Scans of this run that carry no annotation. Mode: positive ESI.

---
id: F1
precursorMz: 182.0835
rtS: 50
peak_mz: [85.0679, 88.9319, 97.9712, 107.9472, 113.9631, 115.9771, 123.0438, 130.9647, 131.9722, 136.9489, 141.9581, 147.0290, 153.0506, 155.0690, 155.1086, 157.9689, 158.9749, 159.9700, 160.0722, 160.9663, 165.0577, 177.9819]
height: [0.36, 0.30, 0.28, 0.22, 0.46, 0.43, 0.17, 0.22, 0.26, 0.21, 0.65, 0.39, 0.18, 0.30, 0.25, 0.22, 0.28, 1.00, 0.28, 0.24, 0.33, 0.15]

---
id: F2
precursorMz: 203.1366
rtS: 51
peak_mz: [91.0363, 95.8945, 130.9737, 132.1036, 133.9342, 134.0193, 141.0526, 153.9519, 158.1387, 161.9310, 169.0529, 169.0839, 169.1201, 175.0948, 181.9553, 203.1353]
height: [0.43, 0.33, 0.30, 1.00, 0.27, 0.34, 0.36, 0.37, 0.38, 0.20, 0.41, 0.24, 0.58, 0.37, 0.54, 0.57]

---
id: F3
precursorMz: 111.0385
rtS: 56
peak_mz: [86.0386, 87.0012, 88.0211, 96.0114, 97.0289, 99.0128, 100.0541, 109.0363]
height: [0.08, 1.00, 0.77, 0.79, 0.83, 0.85, 0.37, 0.42]

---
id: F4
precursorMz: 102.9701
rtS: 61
peak_mz: [88.0247, 97.0258, 101.0628]
height: [1.00, 0.52, 0.09]

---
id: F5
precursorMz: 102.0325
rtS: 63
peak_mz: [79.0168, 88.0222, 90.5268, 99.5311, 99.5394, 99.5442]
height: [0.49, 1.00, 0.53, 0.68, 0.44, 0.61]

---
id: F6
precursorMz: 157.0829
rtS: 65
peak_mz: [97.9888, 110.0725, 111.9744, 137.0348, 137.0534, 138.0560, 139.0692, 139.9615, 157.0805]
height: [0.41, 0.41, 0.42, 0.23, 0.17, 0.54, 0.41, 0.31, 1.00]

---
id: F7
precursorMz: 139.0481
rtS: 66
peak_mz: [84.9706, 102.9688, 116.9639, 120.9816, 121.0385, 134.9738, 139.0479]
height: [0.62, 0.83, 0.50, 0.51, 0.54, 0.59, 1.00]

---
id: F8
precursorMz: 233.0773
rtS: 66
peak_mz: [129.0718, 146.0422, 157.1901, 192.1859, 199.0953, 209.0282, 216.0473, 217.1063, 221.0136, 233.0752]
height: [0.40, 0.35, 0.20, 0.39, 0.35, 0.41, 0.40, 0.43, 0.29, 1.00]

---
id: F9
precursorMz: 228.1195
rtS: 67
peak_mz: [83.0193, 133.1003, 147.0771, 149.0576, 163.9662, 169.1279, 182.0492, 183.1075, 191.1731, 210.0296]
height: [0.32, 0.35, 0.35, 1.00, 0.28, 0.29, 0.24, 0.59, 0.35, 0.44]

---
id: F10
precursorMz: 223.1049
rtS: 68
peak_mz: [88.9262, 107.0670, 112.9526, 120.0782, 121.0102, 141.9606, 159.9714, 166.0832, 177.1042, 178.0958, 182.9838, 183.1048, 195.1183, 206.9668]
height: [0.41, 0.32, 0.42, 0.32, 0.29, 0.51, 1.00, 0.37, 0.23, 0.27, 0.77, 0.39, 0.22, 0.46]

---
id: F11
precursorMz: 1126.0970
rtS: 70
peak_mz: [125.0318, 183.0968, 188.0696, 189.0732, 197.0390, 204.8047, 205.0984, 206.0920, 209.1173, 249.0566, 391.9654, 599.9866, 792.9682, 805.7378, 808.8048, 922.0098, 922.0275, 923.0183, 943.9848, 1002.4098, 1041.5621, 1063.1333]
height: [0.28, 0.34, 0.65, 0.35, 0.31, 0.31, 1.00, 0.38, 0.36, 0.38, 0.34, 0.28, 0.36, 0.35, 0.27, 0.48, 0.88, 0.29, 0.28, 0.36, 0.58, 0.36]

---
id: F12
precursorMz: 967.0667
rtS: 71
peak_mz: [287.0663, 296.9822, 368.8629, 550.0729, 586.8917, 661.0319, 677.9907, 704.0029, 706.9069, 736.1411, 778.8904, 789.9813, 790.9874, 822.6124, 826.4313, 831.1642, 851.7216, 871.4500, 901.6719, 920.8932, 921.9980, 923.0120]
height: [0.22, 0.23, 0.22, 0.26, 0.25, 0.18, 0.16, 0.23, 0.24, 0.21, 0.24, 0.19, 0.20, 0.31, 0.24, 0.22, 0.16, 0.29, 0.20, 0.27, 1.00, 0.17]

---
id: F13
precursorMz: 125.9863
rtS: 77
peak_mz: [89.9377, 106.9910, 109.0254]
height: [0.39, 0.30, 1.00]

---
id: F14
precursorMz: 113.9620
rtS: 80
peak_mz: [84.9577]
height: [1.00]

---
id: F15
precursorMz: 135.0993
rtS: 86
peak_mz: [131.4497]
height: [1.00]

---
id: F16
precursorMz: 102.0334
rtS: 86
peak_mz: [88.0224, 97.0289, 100.0303]
height: [1.00, 0.56, 0.61]

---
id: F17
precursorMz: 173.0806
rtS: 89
peak_mz: [84.0477, 114.0497, 114.0913, 116.9703, 131.9789, 149.9440, 156.0060, 173.0770]
height: [0.39, 0.23, 1.00, 0.29, 0.38, 0.43, 0.40, 0.85]

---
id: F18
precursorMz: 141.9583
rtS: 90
peak_mz: [81.0692, 94.0771, 100.0262, 107.0834, 113.0561, 123.9649, 125.0985]
height: [0.56, 0.74, 1.00, 0.62, 0.67, 0.18, 0.82]

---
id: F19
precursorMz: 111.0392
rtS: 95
peak_mz: [79.0167, 87.0057, 88.0230, 96.0074, 97.0288, 98.0085, 99.0128, 108.0235]
height: [0.51, 0.59, 0.65, 0.44, 0.64, 0.50, 1.00, 0.52]

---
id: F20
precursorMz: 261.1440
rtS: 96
peak_mz: [86.0958, 143.1045, 146.1214, 148.1711, 160.1146, 183.1182, 186.0188, 189.1171, 197.1757, 199.0504, 214.9353, 241.9163, 243.0307, 245.0710, 251.0039]
height: [0.82, 0.72, 0.08, 0.08, 0.83, 0.80, 0.45, 0.42, 0.41, 1.00, 0.64, 0.30, 0.78, 0.70, 0.51]

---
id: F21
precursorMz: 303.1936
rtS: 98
peak_mz: [102.0987, 113.0583, 116.0692, 172.0645, 184.1663, 202.0912, 211.2010, 217.1240, 225.0245, 258.1406, 264.0768, 268.1824, 286.1377, 286.1747, 287.1575, 287.2821, 300.0117, 303.1914]
height: [0.59, 0.56, 0.68, 0.56, 0.47, 0.59, 0.59, 0.63, 0.13, 0.42, 0.32, 0.57, 0.35, 0.71, 0.53, 0.52, 0.51, 1.00]

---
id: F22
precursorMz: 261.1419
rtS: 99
peak_mz: [86.0977, 87.0967, 125.0942, 132.1001, 133.1004, 158.9598, 183.1668, 189.1610, 198.1122, 215.0872, 219.0558, 220.0426, 224.8964, 244.1138, 245.0713, 245.0931, 261.1407]
height: [0.40, 0.43, 0.28, 0.46, 0.12, 0.36, 0.34, 0.30, 0.28, 0.38, 0.36, 0.24, 0.28, 0.33, 0.16, 0.32, 1.00]

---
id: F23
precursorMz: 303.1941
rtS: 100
peak_mz: [99.0406, 102.0927, 103.0934, 114.0519, 115.0903, 116.0670, 128.0868, 142.8218, 159.1127, 171.1037, 172.0557, 174.0626, 206.1099, 236.8998, 249.1839, 258.8150, 282.1468, 283.9260, 303.1955]
height: [0.48, 0.59, 0.69, 0.42, 0.66, 1.00, 0.50, 0.06, 0.11, 0.38, 0.52, 0.41, 0.44, 0.42, 0.44, 0.06, 0.60, 0.46, 0.65]

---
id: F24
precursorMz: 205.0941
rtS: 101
peak_mz: [91.0534, 125.1008, 132.0795, 144.0766, 153.8879, 159.0952, 166.0654, 170.9581, 178.9964, 188.0734, 189.0735, 190.0726, 205.0946]
height: [0.55, 0.33, 0.31, 1.00, 0.05, 0.38, 0.25, 0.38, 0.21, 0.68, 0.38, 0.11, 0.48]

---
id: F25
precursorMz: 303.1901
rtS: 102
peak_mz: [113.0562, 116.0726, 117.0757, 123.1161, 125.0585, 140.0039, 142.0838, 144.0741, 172.0541, 181.0876, 189.0871, 199.1655, 240.1634, 241.1379, 250.0601, 285.0693, 286.9621, 293.8901, 298.6772, 301.1801, 303.1912]
height: [0.51, 1.00, 0.31, 0.45, 0.37, 0.40, 0.52, 0.29, 0.51, 0.45, 0.31, 0.41, 0.39, 0.39, 0.43, 0.34, 0.44, 0.34, 0.30, 0.37, 0.54]

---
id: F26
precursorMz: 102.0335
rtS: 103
peak_mz: [79.0168, 88.0198, 97.0230, 100.0302]
height: [0.45, 1.00, 0.46, 0.32]

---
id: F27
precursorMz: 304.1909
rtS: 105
peak_mz: [99.1216, 112.8406, 115.0560, 115.0816, 116.0660, 116.9337, 128.0799, 137.0626, 143.0260, 158.9897, 172.0631, 188.1369, 189.0897, 211.2008, 221.0815, 269.1336, 270.3383, 281.9895, 282.8715, 285.1731, 286.1407, 304.1903]
height: [0.60, 0.54, 0.49, 0.93, 0.72, 0.59, 0.56, 0.39, 0.79, 0.82, 0.52, 0.94, 0.86, 0.49, 0.66, 0.42, 0.73, 1.00, 0.48, 0.46, 0.42, 0.58]

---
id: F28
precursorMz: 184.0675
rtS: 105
peak_mz: [90.9452, 97.9682, 108.9594, 112.9576, 113.9628, 125.0584, 125.9850, 131.0919, 131.9749, 141.9620, 142.9666, 153.0528, 155.0662, 156.1375, 159.9687, 162.9900, 170.0649, 175.0499, 177.9786, 178.9828]
height: [0.29, 0.46, 0.05, 0.28, 0.30, 0.27, 0.16, 0.20, 0.23, 0.28, 0.23, 0.26, 0.30, 0.25, 1.00, 0.19, 0.16, 0.28, 0.31, 0.27]

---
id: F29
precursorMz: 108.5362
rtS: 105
peak_mz: [82.0188, 88.0043, 97.5141, 98.5118, 98.5563]
height: [0.09, 0.18, 0.58, 1.00, 0.05]

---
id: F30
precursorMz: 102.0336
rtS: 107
peak_mz: [79.0150, 84.9779, 88.0232, 96.8918, 96.9466, 97.0286]
height: [0.51, 0.30, 1.00, 0.51, 0.65, 0.99]

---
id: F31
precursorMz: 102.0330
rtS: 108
peak_mz: [86.8963, 88.0204, 97.0328, 97.0955]
height: [0.14, 1.00, 0.70, 0.31]

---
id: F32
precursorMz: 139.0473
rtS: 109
peak_mz: [84.9597, 98.9515, 102.9676, 103.9681, 108.9740]
height: [0.86, 0.63, 0.81, 1.00, 0.34]

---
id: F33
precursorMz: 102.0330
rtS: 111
peak_mz: [88.0219, 97.0272, 99.9526]
height: [1.00, 0.49, 0.08]

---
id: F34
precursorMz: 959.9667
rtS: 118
peak_mz: [223.0963, 261.1067, 265.0759, 357.1487, 378.9961, 468.9500, 470.1432, 473.5243, 474.9919, 494.1758, 507.4865, 598.8819, 660.0668, 727.6818, 750.7220, 808.0193, 825.9518, 826.9749, 850.8580, 906.3347, 957.9930, 959.9723]
height: [0.44, 0.29, 0.44, 0.32, 0.38, 0.33, 0.33, 0.28, 0.32, 0.29, 0.35, 0.24, 0.46, 0.33, 0.25, 0.30, 0.30, 0.24, 0.22, 0.35, 0.22, 1.00]

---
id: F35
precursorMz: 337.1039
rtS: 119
peak_mz: [111.0780, 121.0408, 127.0383, 143.9001, 168.0748, 169.0892, 178.1012, 192.0841, 204.1368, 210.1046, 218.2709, 236.9273, 244.8877, 295.3028, 319.2807, 320.1587, 322.1180, 337.1078]
height: [0.27, 0.22, 0.27, 0.03, 0.24, 0.06, 0.22, 0.22, 0.16, 0.33, 0.03, 0.03, 0.19, 0.36, 0.19, 0.08, 0.30, 1.00]

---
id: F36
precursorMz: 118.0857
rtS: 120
peak_mz: [96.0056, 98.9595, 115.8722, 118.0838]
height: [0.20, 0.20, 0.20, 1.00]

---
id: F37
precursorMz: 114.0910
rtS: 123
peak_mz: [87.8105, 114.0908]
height: [0.09, 1.00]

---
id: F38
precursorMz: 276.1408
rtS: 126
peak_mz: [95.0456, 105.0687, 112.0754, 116.0348, 129.0695, 139.1114, 147.0698, 159.0720, 162.0362, 184.0745, 186.7733, 188.0797, 196.0691, 205.1063, 212.1466, 221.0136, 225.1467, 229.2728, 241.0884, 258.1532, 259.1624, 276.1424]
height: [0.29, 0.42, 0.32, 0.61, 0.38, 0.36, 0.36, 0.28, 0.71, 0.31, 0.54, 0.40, 0.44, 0.34, 0.38, 0.32, 0.39, 0.29, 0.40, 0.41, 0.38, 1.00]

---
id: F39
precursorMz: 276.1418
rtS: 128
peak_mz: [116.0335, 117.0692, 129.0673, 130.0629, 133.0774, 150.0525, 154.1196, 159.0900, 162.0364, 175.0815, 178.0825, 180.0590, 184.1284, 202.0866, 205.1006, 212.1003, 213.0713, 215.7902, 231.1399, 233.1298, 243.1640, 257.1512]
height: [0.53, 0.42, 0.52, 0.61, 0.50, 0.43, 0.42, 0.54, 1.00, 0.50, 0.43, 0.59, 0.42, 0.47, 0.44, 0.48, 0.43, 0.58, 0.42, 0.51, 0.47, 0.53]

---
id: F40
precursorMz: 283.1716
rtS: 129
peak_mz: [89.0593, 121.0386, 133.0866, 133.1164, 134.0860, 139.0505, 147.0433, 160.0820, 177.1129, 177.1499, 214.0038, 216.0327, 216.0531, 223.0917, 231.1429, 239.0453, 244.1353, 246.0586, 247.1231, 264.2414, 267.1477, 283.1739]
height: [0.62, 0.78, 0.63, 0.77, 0.51, 0.86, 0.57, 0.80, 0.75, 0.78, 0.78, 0.59, 0.63, 0.67, 0.57, 0.78, 0.65, 0.53, 0.54, 0.80, 0.72, 1.00]

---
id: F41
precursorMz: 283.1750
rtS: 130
peak_mz: [123.0789, 133.0889, 138.9872, 163.1831, 171.1140, 177.1155, 191.0686, 199.0561, 205.1234, 211.2067, 223.0932, 223.2417, 237.0588, 239.1478, 240.0463, 246.0556, 251.0859, 253.0870, 254.0937, 267.0961, 269.0718, 283.1711]
height: [0.24, 0.77, 0.32, 0.87, 0.29, 0.43, 0.41, 0.45, 0.52, 0.34, 0.37, 0.50, 0.35, 0.53, 0.46, 0.47, 0.14, 0.53, 0.42, 0.47, 0.37, 1.00]

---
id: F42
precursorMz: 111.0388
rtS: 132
peak_mz: [87.0039, 96.0035, 96.0172, 99.0207, 100.0322]
height: [1.00, 0.96, 0.51, 0.37, 0.67]

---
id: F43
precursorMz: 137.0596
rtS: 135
peak_mz: [102.9723, 118.9611, 120.9796, 122.0365, 122.0534, 137.0578]
height: [0.27, 0.20, 0.27, 0.26, 0.09, 1.00]

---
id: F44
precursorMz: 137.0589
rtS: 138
peak_mz: [91.0534, 92.0196, 116.9768, 137.0578]
height: [0.39, 0.48, 0.41, 1.00]

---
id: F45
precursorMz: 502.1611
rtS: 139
peak_mz: [110.1413, 137.0562, 169.0632, 171.0256, 185.0765, 209.0857, 209.1518, 227.1257, 229.0592, 244.1104, 264.1542, 271.9949, 297.1193, 305.9737, 346.1110, 384.6985, 386.9868, 389.9018, 410.9878, 457.1646, 486.7309, 502.1584]
height: [0.18, 0.38, 0.15, 0.15, 0.19, 0.17, 0.15, 0.17, 0.14, 0.17, 0.14, 0.17, 0.20, 0.16, 0.18, 0.15, 0.16, 0.19, 0.20, 0.19, 0.15, 1.00]

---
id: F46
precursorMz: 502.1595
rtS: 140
peak_mz: [120.0629, 136.0753, 158.0336, 201.0241, 203.1040, 218.9732, 234.0564, 255.1149, 257.0969, 263.9990, 274.1399, 275.0755, 277.1466, 317.0818, 317.1066, 402.1492, 434.2430, 482.7041, 486.1344, 498.5378, 500.1459, 502.1630]
height: [0.25, 0.30, 0.27, 0.32, 0.33, 0.24, 0.31, 0.27, 0.30, 0.24, 0.25, 0.23, 0.32, 0.26, 0.24, 0.24, 0.31, 0.30, 0.26, 0.26, 0.28, 1.00]

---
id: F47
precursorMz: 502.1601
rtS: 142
peak_mz: [141.0950, 167.0735, 169.0812, 173.1299, 175.1210, 189.0897, 196.1470, 211.7617, 241.0667, 244.1104, 249.9751, 257.0746, 257.0970, 258.1435, 281.1489, 333.1025, 369.1111, 470.2592, 471.1260, 473.2298, 500.4127, 502.1651]
height: [0.14, 0.21, 0.12, 0.16, 0.12, 0.12, 0.14, 0.14, 0.14, 0.13, 0.13, 0.12, 0.17, 0.15, 0.12, 0.16, 0.15, 0.13, 0.20, 0.12, 0.13, 1.00]

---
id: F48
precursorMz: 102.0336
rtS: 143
peak_mz: [79.0193, 88.0267, 91.0268, 97.0263, 99.0246]
height: [0.47, 0.73, 0.41, 1.00, 0.27]

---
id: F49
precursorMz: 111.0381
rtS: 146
peak_mz: [90.0093, 96.0094, 100.0322]
height: [1.00, 0.87, 0.90]

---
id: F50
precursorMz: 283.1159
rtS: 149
peak_mz: [114.0922, 132.1023, 133.8997, 156.0756, 157.9188, 161.0923, 197.1256, 199.1516, 236.1354, 239.0706, 240.0987, 243.1414, 244.1416, 265.1206, 265.1384, 267.1839, 283.1129]
height: [0.83, 0.83, 0.35, 1.00, 0.43, 0.54, 0.68, 0.23, 0.55, 0.86, 0.58, 0.92, 0.63, 0.75, 0.88, 0.68, 1.00]

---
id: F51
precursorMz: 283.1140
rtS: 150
peak_mz: [101.0528, 120.0804, 125.1252, 146.1119, 163.0816, 182.0707, 188.0307, 191.1814, 194.1033, 195.0628, 210.1247, 222.1115, 239.1294, 241.0360, 243.1300, 247.1389, 249.1587, 259.0196, 265.1416, 265.2572, 267.1849, 277.0343]
height: [0.55, 0.47, 0.52, 0.81, 0.43, 0.59, 0.39, 0.52, 0.69, 0.61, 0.47, 0.52, 0.39, 0.92, 0.60, 0.40, 0.59, 0.99, 0.55, 0.39, 1.00, 0.55]

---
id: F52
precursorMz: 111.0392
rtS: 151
peak_mz: [79.0199, 87.0039, 88.0252, 99.0132]
height: [0.99, 0.53, 0.65, 1.00]

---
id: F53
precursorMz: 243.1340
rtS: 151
peak_mz: [93.0695, 101.0548, 107.0855, 125.0941, 129.0650, 132.1046, 133.0935, 143.0880, 143.1034, 149.0971, 153.0775, 161.1099, 179.1080, 182.1189, 189.1172, 197.1240, 198.1260, 199.0786, 207.1347, 207.8887, 210.1708, 225.1467]
height: [0.66, 0.58, 0.63, 0.71, 0.42, 0.45, 0.25, 0.58, 0.53, 0.54, 0.49, 0.58, 0.58, 0.54, 0.60, 0.94, 1.00, 0.63, 0.99, 0.29, 0.70, 0.51]

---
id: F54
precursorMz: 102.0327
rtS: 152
peak_mz: [79.0168, 88.0230, 97.0289]
height: [0.60, 0.80, 1.00]

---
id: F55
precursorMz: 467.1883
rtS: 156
peak_mz: [123.0437, 139.0449, 143.1165, 146.0543, 152.0022, 171.0543, 175.1133, 178.0826, 182.8871, 232.1446, 239.0618, 239.1725, 243.1022, 271.1597, 274.0711, 358.1262, 372.6720, 375.1514, 423.1101, 448.2656, 465.1950, 467.1877]
height: [0.13, 0.12, 0.12, 0.15, 0.12, 0.10, 0.10, 0.09, 0.15, 0.10, 0.13, 0.14, 0.10, 0.12, 0.09, 0.11, 0.13, 0.09, 0.14, 0.10, 0.09, 1.00]

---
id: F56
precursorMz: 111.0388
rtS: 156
peak_mz: [96.0056, 97.9613, 99.0119]
height: [0.40, 0.30, 1.00]

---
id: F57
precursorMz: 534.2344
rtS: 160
peak_mz: [108.0483, 137.0607, 148.0406, 167.0693, 176.0746, 179.0696, 195.0988, 238.0607, 271.0980, 297.1090, 303.1271, 304.1589, 308.0531, 315.1182, 316.1304, 391.2336, 439.1368, 451.1711, 476.0927, 481.1794, 499.1766, 531.6730]
height: [0.22, 1.00, 0.24, 0.39, 0.24, 0.27, 0.21, 0.23, 0.44, 0.28, 0.22, 0.23, 0.21, 0.58, 0.25, 0.25, 0.22, 0.21, 0.28, 0.27, 0.21, 0.30]

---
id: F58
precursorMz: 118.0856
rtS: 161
peak_mz: [99.9447, 118.0856]
height: [0.05, 1.00]

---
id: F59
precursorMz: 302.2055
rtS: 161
peak_mz: [86.1013, 87.1040, 97.0993, 111.9449, 120.0868, 143.1149, 149.0630, 163.0738, 171.1147, 172.1191, 179.0680, 181.0928, 189.0842, 191.1042, 206.9295, 264.0345, 267.1202, 269.1401, 282.9384, 285.1303, 285.2805, 300.1939]
height: [0.28, 0.39, 0.39, 0.43, 0.33, 1.00, 0.36, 0.36, 0.72, 0.49, 0.43, 0.28, 0.33, 0.33, 0.34, 0.31, 0.31, 0.32, 0.33, 0.40, 0.28, 0.34]

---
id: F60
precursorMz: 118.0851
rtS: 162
peak_mz: [101.0228, 118.0845]
height: [0.28, 1.00]

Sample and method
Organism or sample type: Homo sapiens
Instrument: maXis
Study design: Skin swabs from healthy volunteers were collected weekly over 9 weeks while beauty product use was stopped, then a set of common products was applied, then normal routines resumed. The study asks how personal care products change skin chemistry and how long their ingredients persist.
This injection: treatment: personal products resumed; method: C18 positive ESI, maXis Q-TOF; material: skin swab, Foot; time: week 9; clinical group: healthy
Study: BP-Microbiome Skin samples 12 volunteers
